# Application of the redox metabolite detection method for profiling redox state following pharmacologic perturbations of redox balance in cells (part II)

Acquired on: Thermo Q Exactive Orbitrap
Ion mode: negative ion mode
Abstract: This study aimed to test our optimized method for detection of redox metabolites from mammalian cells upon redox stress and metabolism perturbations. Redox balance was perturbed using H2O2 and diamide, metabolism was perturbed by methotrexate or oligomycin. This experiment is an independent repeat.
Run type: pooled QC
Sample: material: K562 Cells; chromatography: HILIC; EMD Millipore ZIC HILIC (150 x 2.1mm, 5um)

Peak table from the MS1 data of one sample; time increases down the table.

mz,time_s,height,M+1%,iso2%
242.176,334,8.8e4,-,-
588.093,336,1.0e5,-,-
289.038,337,9.0e5,-,-
89.047,337,8.5e5,-,-
71.014,337,6.7e5,-,-
566.110,337,1.9e5,42,-
598.082,337,1.9e5,36,-
88.909,337,1.8e5,-,-
551.042,337,1.6e5,-,-
371.066,337,9.6e4,-,-
274.007,337,8.8e4,-,-
697.094,337,8.4e4,-,-
394.917,337,7.4e4,-,-
89.035,339,5.8e5,-,-
103.040,339,2.7e5,-,-
89.139,339,2.3e5,-,-
239.140,339,1.6e5,-,-
295.885,339,1.6e5,-,-
319.598,339,1.5e5,-,-
168.082,339,1.2e5,-,-
122.968,339,1.2e5,-,-
342.599,339,1.2e5,-,-
289.030,339,1.1e5,-,-
352.971,339,1.0e5,-,-
294.135,339,8.2e4,-,-
220.008,339,7.4e4,-,-
327.180,339,6.4e4,-,-
264.161,341,1.5e5,-,-
574.988,341,8.8e4,-,-
450.924,341,8.5e4,-,-
236.105,341,6.8e4,-,-
245.039,341,6.0e4,-,-
456.940,343,3.6e5,-,-
584.978,343,3.1e5,-,-
342.097,343,2.7e5,-,-
288.041,343,2.5e5,-,-
89.041,343,2.0e5,-,-
458.903,343,1.6e5,-,-
213.982,343,1.5e5,-,-
89.039,343,1.5e5,-,-
288.918,343,1.2e5,-,-
336.328,343,1.1e5,-,-
422.231,343,1.0e5,-,-
309.102,343,9.0e4,-,-
233.981,343,6.8e4,-,-
235.134,343,6.8e4,-,-
237.125,345,8.0e5,18,-
293.176,345,4.2e5,23,-
221.012,345,4.0e5,-,-
235.122,345,3.2e5,16,-
118.005,345,2.5e5,-,-
138.002,345,1.4e5,-,-
522.912,345,1.3e5,-,-
297.883,345,1.2e5,-,-
293.997,345,1.1e5,-,-
418.943,345,1.1e5,-,-
427.941,345,1.0e5,-,-
289.102,345,9.5e4,-,-
232.974,345,9.5e4,-,-
248.974,345,9.2e4,-,-
239.060,345,9.2e4,-,-
245.039,345,8.8e4,-,-
226.018,345,8.6e4,-,-
220.147,345,6.9e4,-,-
264.044,345,6.2e4,-,-
596.064,345,6.0e4,-,-
130.092,347,5.0e5,-,-
333.092,347,4.5e5,-,-
146.046,347,3.2e5,-,-
247.063,347,3.1e5,-,-
169.098,347,2.1e5,-,-
349.059,347,1.6e5,-,-
217.036,347,1.5e5,-,-
192.998,347,1.3e5,-,-
628.943,347,1.1e5,-,-
628.038,347,9.8e4,-,-
394.924,347,8.8e4,-,-
259.046,347,7.2e4,-,-
270.976,347,5.9e4,-,-
294.994,348,2.8e5,-,-
157.124,349,1.0e6,-,-
89.034,349,5.4e5,-,-
125.047,349,4.5e5,-,-
89.015,349,4.4e5,-,-
99.009,349,3.6e5,-,-
100.986,349,3.2e5,-,-
131.084,349,2.6e5,-,-
820.576,349,2.0e5,-,-
103.999,349,1.2e5,-,-
242.982,349,1.0e5,-,-
167.994,349,9.5e4,-,-
304.104,349,9.1e4,-,-
269.249,349,8.7e4,-,-
372.971,349,7.0e4,-,-
389.018,349,6.9e4,-,-
200.018,349,6.8e4,-,-
288.986,349,6.8e4,-,-
537.009,349,5.8e4,-,-
89.029,352,6.4e5,-,-
89.002,352,4.0e5,-,-
78.986,352,3.9e5,-,-
144.030,352,1.6e5,-,-
205.160,352,1.2e5,-,-
290.041,352,1.1e5,-,-
105.019,352,1.0e5,-,-
130.048,352,1.0e5,-,-
480.073,352,1.0e5,40,-
334.095,352,9.4e4,-,-
154.088,352,8.7e4,-,-
180.034,352,8.4e4,-,-
379.098,352,8.1e4,-,-
267.074,352,6.4e4,-,-
288.930,352,6.4e4,-,-
457.944,352,6.0e4,-,-
165.077,354,6.3e5,-,-
130.093,354,4.5e5,-,-
116.072,354,4.1e5,-,-
178.072,354,2.7e5,-,-
89.031,354,2.0e5,-,-
115.021,354,1.9e5,-,-
263.094,354,1.7e5,-,-
390.049,354,1.3e5,-,-
116.929,354,1.2e5,-,-
96.970,354,1.1e5,-,-
208.986,354,1.0e5,-,-
174.077,354,9.3e4,-,-
72.993,354,9.1e4,-,-
309.102,354,8.6e4,-,-
246.067,354,7.6e4,-,-
288.053,354,6.9e4,-,-
321.985,354,6.6e4,-,-
253.144,354,5.9e4,-,-
112.988,356,2.8e5,-,-
365.091,356,1.4e5,-,-
178.992,356,1.1e5,-,-
110.025,356,7.3e4,-,-
102.056,356,7.1e4,-,-
333.019,356,7.0e4,-,-
385.026,356,6.4e4,-,-
223.029,356,6.2e4,-,-
89.002,358,1.2e5,-,-
89.034,358,1.0e5,-,-
85.030,360,8.7e5,-,-
194.991,360,1.8e5,-,-
429.153,360,1.7e5,25,-
185.112,360,1.1e5,-,-
612.949,360,8.3e4,-,-
228.000,360,7.1e4,-,-
193.024,362,1.5e5,-,-
366.040,362,8.4e4,-,-
235.040,362,6.7e4,-,-
228.994,365,2.4e5,-,-
225.065,365,2.3e5,22,-
322.060,365,1.1e5,-,-
384.098,365,1.0e5,-,-
105.046,365,7.6e4,-,-
204.080,365,7.6e4,-,-
270.986,365,7.4e4,-,-
275.041,365,6.8e4,-,-
152.981,365,6.5e4,-,-
377.100,365,6.2e4,-,-
226.997,366,7.4e5,-,-
365.037,366,4.6e5,-,-
608.976,366,2.2e5,-,-
287.008,366,1.0e5,-,-
643.022,366,8.6e4,43,-
290.945,366,8.1e4,-,-
364.053,367,3.0e5,15,-
191.039,367,1.5e5,-,-
128.040,367,1.3e5,-,-
355.053,367,1.2e5,-,-
128.030,367,1.1e5,-,-
100.040,367,9.1e4,-,-
325.018,367,6.9e4,-,-
172.025,367,6.7e4,-,-
337.042,367,6.4e4,-,-
222.982,367,6.3e4,-,-
415.009,368,7.2e4,-,-
130.023,369,6.7e5,-,-
102.020,369,5.3e5,-,-
214.120,369,4.8e5,-,-
163.025,369,2.5e5,-,-
321.047,369,1.7e5,25,-
399.082,369,1.7e5,29,-
354.108,369,1.7e5,20,-
115.004,369,1.6e5,-,-
369.008,369,1.6e5,-,-
116.051,369,1.5e5,-,-
340.071,369,1.4e5,-,-
567.973,369,1.1e5,-,-
118.015,369,9.7e4,-,-
166.023,369,8.6e4,-,-
268.044,369,8.4e4,-,-
226.018,369,6.8e4,-,-
344.043,369,6.7e4,-,-
550.106,369,6.6e4,-,-
382.064,369,6.3e4,-,-
424.580,369,6.2e4,-,-
161.046,369,6.0e4,-,-
86.033,369,5.9e4,-,-
383.048,371,1.0e6,14,5
401.058,371,4.0e5,20,-
324.034,371,3.6e5,-,-
154.058,371,2.9e5,-,-
144.111,371,1.0e5,-,-
127.004,371,1.0e5,-,-
352.214,371,9.2e4,-,-
264.013,371,8.7e4,-,-
387.019,371,6.9e4,-,-
361.042,371,5.9e4,-,-
101.061,373,2.7e5,-,-
280.044,373,2.1e5,-,-
234.034,373,1.6e5,-,-
250.033,373,1.4e5,-,-
130.015,373,1.2e5,-,-
131.024,373,1.0e5,-,-
112.012,373,9.2e4,-,-
130.051,373,7.9e4,-,-
135.045,373,7.5e4,-,-
281.028,373,6.3e4,-,-
221.155,373,6.2e4,-,-
135.971,375,3.6e5,-,-
177.041,375,2.2e5,-,-
272.026,375,1.5e5,-,-
270.102,375,1.3e5,-,-
154.015,375,8.0e4,-,-
157.087,375,7.8e4,-,-
343.029,375,6.6e4,-,-
405.029,377,8.9e4,-,-
85.030,378,1.1e6,-,-
685.205,378,5.8e5,38,13
342.097,378,5.2e5,45,-
115.077,378,5.1e5,-,-
183.986,378,1.7e5,-,-
115.040,378,1.3e5,-,-
213.997,378,1.0e5,-,-
239.077,378,9.4e4,-,-
475.059,378,7.9e4,-,-
143.072,378,7.8e4,-,-
255.013,378,7.2e4,-,-
100.012,378,6.8e4,-,-
289.102,379,7.2e4,-,-
253.032,380,2.9e5,17,-
146.966,380,2.5e5,-,-
237.008,380,1.4e5,-,-
525.119,380,1.3e5,33,-
411.128,380,1.2e5,-,-
501.925,380,6.8e4,-,-
273.076,380,6.3e4,-,-
254.029,380,6.1e4,-,-
238.009,380,5.9e4,-,-
213.013,382,6.9e5,-,-
364.038,382,1.6e5,-,-
342.045,382,1.2e5,-,-
334.095,382,8.4e4,-,-
430.085,384,3.5e5,-,-
181.072,384,2.9e5,-,-
537.998,384,2.1e5,-,-
322.115,384,1.3e5,-,-
464.917,384,1.1e5,-,-
516.002,384,9.9e4,-,-
283.086,384,9.7e4,-,-
279.048,384,9.5e4,-,-
584.978,384,9.0e4,-,-
265.148,384,8.6e4,-,-
342.146,384,8.0e4,-,-
253.094,384,6.8e4,-,-
379.016,384,6.7e4,-,-
598.061,384,6.4e4,-,-
408.091,385,2.9e5,24,-
517.212,385,1.1e5,-,-
378.988,386,9.7e5,25,-
452.096,386,7.1e5,17,-
229.959,386,6.8e5,-,-
117.019,386,6.3e5,-,-
555.004,386,5.7e5,29,-
174.013,386,5.5e5,-,-
408.106,386,5.0e5,29,-
782.950,386,4.9e5,-,-
152.003,386,4.7e5,-,-
421.227,386,4.4e5,-,-
161.009,386,4.2e5,-,-
557.020,386,3.8e5,32,6
442.969,386,3.5e5,-,-
381.032,386,3.5e5,-,-
339.124,386,3.4e5,8,-
368.983,386,3.3e5,-,-
424.068,386,3.3e5,-,-
229.977,386,3.2e5,-,-
176.057,386,2.8e5,-,-
295.034,386,2.7e5,-,-
342.984,386,2.6e5,9,-
565.005,386,2.5e5,-,-
91.249,386,2.4e5,-,-
323.062,386,1.6e5,-,-
425.003,386,1.6e5,-,-
503.196,386,1.6e5,-,-
325.042,386,1.5e5,-,-
417.007,386,1.4e5,-,-
539.006,386,1.3e5,-,-
804.932,386,1.3e5,-,-
289.038,386,1.3e5,-,-
398.957,386,9.8e4,-,-
291.008,387,4.3e5,-,-
347.038,387,2.4e5,-,-
409.044,387,1.5e5,-,-
328.049,387,1.4e5,-,-
120.999,388,9.8e5,-,-
365.011,388,7.5e5,9,-
774.960,388,5.7e5,-,-
181.992,388,4.7e5,-,-
131.010,388,4.5e5,-,-
121.051,388,4.1e5,-,-
123.015,388,3.7e5,-,-
142.015,388,3.2e5,-,-
323.038,388,3.0e5,-,-
244.008,388,2.7e5,-,-
227.961,388,2.7e5,-,-
595.976,388,2.5e5,16,-
365.022,388,2.4e5,-,-
253.050,388,2.3e5,-,-
240.013,388,2.3e5,-,-
351.960,388,2.2e5,-,-
576.080,388,1.9e5,12,-
122.007,388,1.9e5,-,-
521.008,388,1.8e5,-,-
248.021,388,1.8e5,-,-
82.030,388,1.8e5,-,-
579.001,388,1.7e5,19,-
283.069,388,1.3e5,-,-
402.947,388,1.2e5,-,-
422.005,388,1.1e5,-,-
376.134,388,1.0e5,-,-
560.991,388,1.0e5,-,-
309.102,388,9.5e4,-,-
340.204,388,9.1e4,-,-
571.017,388,8.7e4,-,-
576.985,388,8.6e4,-,-
419.988,388,8.5e4,-,-
298.157,388,8.0e4,-,-
598.974,388,7.1e4,-,-
569.000,388,6.6e4,-,-
391.033,389,6.8e5,16,-
389.012,389,4.4e5,18,-
406.994,389,1.3e5,-,-
255.990,389,1.1e5,-,-
213.013,390,6.8e5,-,-
239.060,390,6.8e5,4,-
336.058,390,3.7e5,9,-
292.011,390,3.3e5,33,-
233.155,390,2.4e5,-,-
586.994,390,2.3e5,40,-
396.972,390,2.1e5,-,-
449.970,390,2.0e5,-,-
390.037,390,1.6e5,-,-
184.961,390,1.2e5,-,-
422.230,390,1.1e5,-,-
291.037,390,8.5e4,-,-
364.954,390,8.3e4,-,-
273.985,390,8.0e4,-,-
378.014,390,6.0e4,-,-
471.951,392,2.0e5,-,-
144.030,393,7.2e5,-,-
146.966,393,4.9e5,-,-
203.020,393,3.4e5,-,-
126.020,393,3.4e5,-,-
253.032,393,2.7e5,10,-
129.056,393,1.3e5,-,-
273.077,393,1.2e5,-,-
249.150,393,1.2e5,-,-
350.993,393,8.9e4,-,-
131.091,393,8.8e4,-,-
143.072,393,8.4e4,-,-
501.925,393,7.8e4,-,-
213.186,393,6.6e4,-,-
303.975,393,6.4e4,-,-
231.024,394,2.1e5,-,-
272.026,394,7.8e4,-,-
166.054,395,1.0e6,-,-
116.035,395,6.2e5,-,-
74.025,395,3.3e5,-,-
87.045,395,1.9e5,-,-
183.987,395,1.8e5,-,-
163.062,395,1.7e5,-,-
98.025,395,1.5e5,-,-
176.002,395,1.5e5,-,-
104.035,395,1.4e5,-,-
368.030,395,9.9e4,-,-
256.094,395,8.6e4,-,-
199.098,395,8.6e4,-,-
173.057,395,8.1e4,-,-
307.003,395,6.6e4,-,-
608.975,395,6.2e4,-,-
338.074,397,8.6e5,13,-
91.022,397,5.6e5,-,-
119.035,397,4.7e5,-,-
112.988,397,3.9e5,-,-
416.948,397,2.5e5,-,-
137.036,397,2.5e5,-,-
297.071,397,1.9e5,-,-
